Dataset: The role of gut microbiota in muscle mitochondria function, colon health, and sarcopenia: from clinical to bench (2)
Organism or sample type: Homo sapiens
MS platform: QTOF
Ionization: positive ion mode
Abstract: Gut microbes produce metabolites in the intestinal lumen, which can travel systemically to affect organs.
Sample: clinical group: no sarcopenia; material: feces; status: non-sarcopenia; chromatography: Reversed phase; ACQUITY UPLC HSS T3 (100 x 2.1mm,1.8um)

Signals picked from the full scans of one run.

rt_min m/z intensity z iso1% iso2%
0.71 561.0 5.5e2 - - -
0.71 403.0 4.0e2 - - -
0.72 212.8 8.6e2 - - -
0.73 199.1 7.6e2 - - -
0.73 321.0 5.4e2 - - -
0.73 227.0 3.8e2 - - -
0.73 189.2 2.7e2 - - -
0.74 303.2 9.7e2 - - -
0.74 166.0 8.3e2 - - -
0.74 198.0 4.6e2 - - -
0.76 60.1 1.5e3 - - -
0.76 103.1 4.7e2 - - -
0.76 294.9 2.7e2 - - -
0.77 69.1 1.4e3 - - -
0.78 376.9 2.3e3 1 29 -
0.78 474.9 8.4e2 - - -
0.78 141.0 3.9e2 - - -
0.79 234.9 2.4e3 - - -
0.79 316.9 8.6e2 - - -
0.79 334.9 7.5e2 - - -
0.79 219.0 4.9e2 - - -
0.79 236.9 4.9e2 - - -
0.79 213.1 4.1e2 - - -
0.81 194.0 8.7e2 - - -
0.81 301.2 1.1e3 - - -
0.82 201.2 1.3e3 - - -
0.82 260.1 1.0e3 - - -
0.82 294.1 9.1e2 - - -
0.83 68.0 1.4e3 - - -
0.83 124.0 1.2e3 - - -
0.83 138.1 1.1e3 - - -
0.83 141.1 7.9e2 - - -
0.83 148.0 7.7e2 - - -
0.83 100.1 7.5e2 - - -
0.83 70.1 7.4e2 - - -
0.83 291.2 6.9e2 - - -
0.83 102.1 6.7e2 - - -
0.83 176.2 4.6e2 - - -
0.83 287.2 4.3e2 - - -
0.84 139.1 1.7e3 - - -
0.84 155.1 9.9e2 - - -
0.84 84.1 9.4e2 - - -
0.84 128.1 8.5e2 - - -
0.84 116.1 7.4e2 - - -
0.85 179.1 2.2e3 - - -
0.85 149.1 8.3e2 - - -
0.85 246.1 8.2e2 - - -
0.85 176.1 7.9e2 - - -
0.85 260.1 7.4e2 - - -
0.85 230.1 6.5e2 - - -
0.85 55.1 5.8e2 - - -
0.85 233.1 4.5e2 - - -
0.85 210.1 2.3e3 - - -
0.85 299.2 2.1e3 - - -
0.85 209.1 1.0e3 - - -
0.85 180.1 6.9e2 - - -
0.85 269.1 6.5e2 - - -
0.85 245.1 6.2e2 - - -
0.87 274.1 1.1e3 - - -
0.88 129.1 2.1e3 - - -
0.88 112.1 9.9e2 - - -
0.88 225.0 6.4e2 - - -
0.88 245.2 6.2e2 - - -
0.89 401.0 1.3e3 - - -
0.89 305.0 8.9e2 - - -
0.89 323.0 5.2e2 - - -
0.89 403.0 5.0e2 - - -
0.89 317.0 5.0e2 - - -
0.89 117.0 4.9e2 - - -
0.89 74.0 3.8e2 - - -
0.89 103.0 3.3e2 - - -
0.90 103.1 2.4e3 - - -
0.90 129.5 1.8e3 - - -
0.90 60.1 1.7e3 - - -
0.90 69.1 1.7e3 - - -
0.90 335.0 1.7e3 - - -
0.90 117.0 1.6e3 - - -
0.90 114.1 1.6e3 - - -
0.90 90.5 1.4e3 - - -
0.90 243.0 1.4e3 - - -
0.90 413.0 1.0e3 - - -
0.90 122.5 9.3e2 - - -
0.90 74.5 9.2e2 - - -
0.90 417.0 7.8e2 - - -
0.90 275.0 7.6e2 - - -
0.90 279.0 5.8e2 - - -
0.90 339.0 4.2e2 - - -
0.90 130.5 3.6e2 - - -
0.90 200.2 2.9e2 - - -
0.90 259.0 2.0e3 - - -
0.90 91.0 1.8e3 - - -
0.90 83.0 1.6e3 - - -
0.90 333.0 1.1e3 - - -
0.90 156.1 9.2e2 - - -
0.90 181.0 8.3e2 - - -
0.91 75.0 1.4e3 - - -
0.92 171.1 1.3e3 - - -
0.92 185.2 4.0e2 - - -
0.93 236.2 1.0e3 - - -
0.93 83.5 8.4e2 - - -
